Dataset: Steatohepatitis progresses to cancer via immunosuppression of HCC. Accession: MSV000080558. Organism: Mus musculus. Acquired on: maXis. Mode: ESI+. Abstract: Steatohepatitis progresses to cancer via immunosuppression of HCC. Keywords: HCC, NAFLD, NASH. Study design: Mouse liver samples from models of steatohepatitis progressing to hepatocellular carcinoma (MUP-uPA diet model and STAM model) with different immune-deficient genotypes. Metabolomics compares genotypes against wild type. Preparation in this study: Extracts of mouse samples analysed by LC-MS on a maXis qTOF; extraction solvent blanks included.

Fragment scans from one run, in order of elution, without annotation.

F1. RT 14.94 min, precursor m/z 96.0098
(96.0097,65.97)
(91.9478,2.18)
(90.9456,2.57)
(88.9564,1.02)
(87.0041,100.00)
(86.0063,14.65)
(84.9266,1.26)
(81.9379,1.45)
(77.9982,6.70)

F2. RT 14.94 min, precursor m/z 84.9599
(84.9597,100.00)
(74.9326,4.86)

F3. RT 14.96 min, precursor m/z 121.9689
(117.9600,14.23)
(115.9431,18.54)
(113.9671,23.84)
(111.9676,10.27)
(99.9485,100.00)
(96.9977,11.59)
(90.9476,77.83)
(88.0236,21.52)
(84.9583,8.94)
(79.0198,11.92)

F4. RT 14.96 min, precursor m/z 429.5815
(426.9137,61.63)
(419.0018,69.97)
(405.8357,100.00)
(398.3594,63.31)
(365.8208,64.99)
(344.2157,64.99)
(321.6894,86.63)
(295.1753,89.99)
(259.1288,64.99)
(252.1093,69.97)

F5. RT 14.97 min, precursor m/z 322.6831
(310.8380,79.35)
(296.1277,54.35)
(295.1487,100.00)
(235.0859,51.07)
(179.1309,60.89)
(165.0787,63.04)
(163.1093,80.42)
(86.0980,57.62)
(84.9593,55.42)
(84.0441,61.96)

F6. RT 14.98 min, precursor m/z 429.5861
(423.9074,54.32)
(411.3802,46.93)
(342.1646,56.79)
(277.1439,66.68)
(235.1196,48.14)
(152.0273,51.86)
(148.0748,45.68)
(110.0738,46.93)
(87.0999,59.25)
(84.0795,100.00)

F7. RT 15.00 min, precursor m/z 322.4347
(318.1820,97.86)
(310.8316,55.80)
(309.1698,46.31)
(304.1516,44.20)
(303.8070,43.16)
(301.8372,100.00)
(268.8600,51.58)
(183.1474,53.69)
(91.0545,46.31)
(86.0978,83.16)
